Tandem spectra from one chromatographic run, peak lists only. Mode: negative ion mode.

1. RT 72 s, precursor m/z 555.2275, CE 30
S [> 20 %]: m/z 100.9335 158.9749
M [5–20 %]: m/z 243.1236 285.1548 512.9385

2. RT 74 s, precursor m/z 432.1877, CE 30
S [> 20 %]: m/z 84.1178 119.0350 154.0622 219.8988 246.2409 312.2253 313.2382 356.1723 386.1826 396.2470

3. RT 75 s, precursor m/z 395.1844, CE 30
S [> 20 %]: m/z 135.0662 177.0767 277.1808 293.2120 311.2227
M [5–20 %]: m/z 78.9587 147.0663 171.1023 174.9558 259.1705

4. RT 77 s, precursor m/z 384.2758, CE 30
S [> 20 %]: m/z 88.3600 117.5651 167.5040 167.7034 173.4911 315.4168 333.6334 359.7747
M [5–20 %]: m/z 194.1134 228.9772

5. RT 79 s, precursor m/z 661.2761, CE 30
S [> 20 %]: m/z 78.9588 152.9957 171.0062 593.2738
M [5–20 %]: m/z 241.0120 277.2177 279.2337 315.0483 433.2363 661.2759

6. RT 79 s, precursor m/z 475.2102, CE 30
S [> 20 %]: m/z 89.0242 148.8174 148.8232 148.8287 148.8360 148.8417 148.8474 148.8532 457.2942
M [5–20 %]: m/z 148.8591

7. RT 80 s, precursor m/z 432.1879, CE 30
S [> 20 %]: m/z 202.1839 313.2385
M [5–20 %]: m/z 102.9044 272.2787 400.8751

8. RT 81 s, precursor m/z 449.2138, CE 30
S [> 20 %]: m/z 112.9854 313.2385 335.2205
M [5–20 %]: m/z 129.0918 223.0951 223.1317 297.1529 317.2098
W [≤ 5 %]: m/z 96.9598 299.1989

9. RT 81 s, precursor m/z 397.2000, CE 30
S [> 20 %]: m/z 313.2384
M [5–20 %]: m/z 129.0923 183.1390 201.1133 295.2283 329.2335

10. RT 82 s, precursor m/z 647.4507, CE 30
S [> 20 %]: m/z 311.2227 313.2383 335.2205
M [5–20 %]: m/z 129.0921 223.0951 223.1316 233.1157 317.2096 333.2044 397.1919

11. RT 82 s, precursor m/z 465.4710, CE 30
S [> 20 %]: m/z 313.2385 335.2205
M [5–20 %]: m/z 112.9853 129.0916 151.0395 152.0430 185.1181 223.0951 223.1313 317.2091

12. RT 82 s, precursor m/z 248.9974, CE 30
S [> 20 %]: m/z 112.9851 205.1593
M [5–20 %]: m/z 102.0541

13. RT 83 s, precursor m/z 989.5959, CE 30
S [> 20 %]: m/z 148.8106 148.8186 148.8267 148.8358 148.8440 148.8523 148.8596
M [5–20 %]: m/z 148.8913 213.8412 816.5054

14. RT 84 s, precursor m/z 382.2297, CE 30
S [> 20 %]: m/z 314.2419
M [5–20 %]: m/z 129.0921 184.1420 201.1131 202.1169 223.0952 224.0983 296.2312 318.2134 336.2234

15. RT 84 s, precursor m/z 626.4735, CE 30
S [> 20 %]: m/z 311.2229 312.2261 313.2385 314.2419
M [5–20 %]: m/z 154.0618 201.1127 295.2284
W [≤ 5 %]: m/z 183.1389 244.0314 580.4062

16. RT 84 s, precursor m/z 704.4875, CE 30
S [> 20 %]: m/z 390.2397
M [5–20 %]: m/z 313.2381

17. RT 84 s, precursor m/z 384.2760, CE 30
S [> 20 %]: m/z 137.9765 148.8092 148.8190 148.8296 148.8403 148.8499 148.8605 148.8796 216.1141 316.2446

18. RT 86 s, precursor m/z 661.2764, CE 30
S [> 20 %]: m/z 78.9589 152.9957 171.0063 433.2366
M [5–20 %]: m/z 227.0326 279.2332 593.2721 661.2827
W [≤ 5 %]: m/z 186.9797 277.2161

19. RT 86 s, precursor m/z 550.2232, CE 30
S [> 20 %]: m/z 100.9335 158.9754
W [≤ 5 %]: m/z 141.0018 344.3202

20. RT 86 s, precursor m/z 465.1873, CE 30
S [> 20 %]: m/z 223.0950 313.2384 335.2208
M [5–20 %]: m/z 112.9855 148.8135 148.8219 148.8305 148.8399 148.8482 317.2099

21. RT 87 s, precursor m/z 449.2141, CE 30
S [> 20 %]: m/z 112.9855 223.0951 313.2384 335.2207
M [5–20 %]: m/z 317.2098
W [≤ 5 %]: m/z 129.0919 252.2047 297.1525 299.1993 381.2259

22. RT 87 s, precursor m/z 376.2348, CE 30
S [> 20 %]: m/z 77.0962 100.9513 210.1323 350.6746

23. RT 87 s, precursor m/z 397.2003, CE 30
S [> 20 %]: m/z 201.1131 313.2384
M [5–20 %]: m/z 295.2274
W [≤ 5 %]: m/z 171.1025 183.1389

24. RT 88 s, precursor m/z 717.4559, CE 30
S [> 20 %]: m/z 223.0952 313.2384 335.2204
M [5–20 %]: m/z 191.1815 232.2634 317.2105 335.9758 381.2256 412.8532 516.1412

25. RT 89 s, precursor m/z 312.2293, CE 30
S [> 20 %]: m/z 99.9256 171.1026 172.1059 212.1372 294.2156 312.2261
M [5–20 %]: m/z 139.1127 140.1160 198.1218 211.1337

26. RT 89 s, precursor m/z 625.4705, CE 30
S [> 20 %]: m/z 311.2228 313.2384
M [5–20 %]: m/z 311.1689
W [≤ 5 %]: m/z 201.1128 293.2119 314.2416

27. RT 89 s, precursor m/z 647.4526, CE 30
S [> 20 %]: m/z 223.0957 311.1699 311.2239 313.2386 335.2214 397.1915
M [5–20 %]: m/z 136.0931 174.9559 244.7516 333.2050

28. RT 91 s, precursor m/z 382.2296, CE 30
S [> 20 %]: m/z 223.0951 224.0987 314.2419
M [5–20 %]: m/z 129.0919 201.1132 202.1165 296.2310 313.2381 314.2628 318.2133

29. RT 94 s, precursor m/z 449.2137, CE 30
S [> 20 %]: m/z 112.9855 223.0953 252.2050 313.2385 335.2210
M [5–20 %]: m/z 201.1129 251.2017 297.1534 317.2097
W [≤ 5 %]: m/z 295.2283

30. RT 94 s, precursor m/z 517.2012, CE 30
S [> 20 %]: m/z 112.9854 223.0947 313.2387 335.2195
M [5–20 %]: m/z 178.1051 317.2103 359.9149 363.1260 380.9548 381.2265

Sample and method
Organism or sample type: Helicoverpa armigera
Mass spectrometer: Thermo Fusion Tribrid Orbitrap
Sample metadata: method: negative mode; material: whole larvae; medium: artificial diet; time: late response (48 h); treatment: artificial diet (control); chromatography: Reversed phase; ACQUITY UPLC HSS T3 (100 x 2.1mm,1.8um)
Study: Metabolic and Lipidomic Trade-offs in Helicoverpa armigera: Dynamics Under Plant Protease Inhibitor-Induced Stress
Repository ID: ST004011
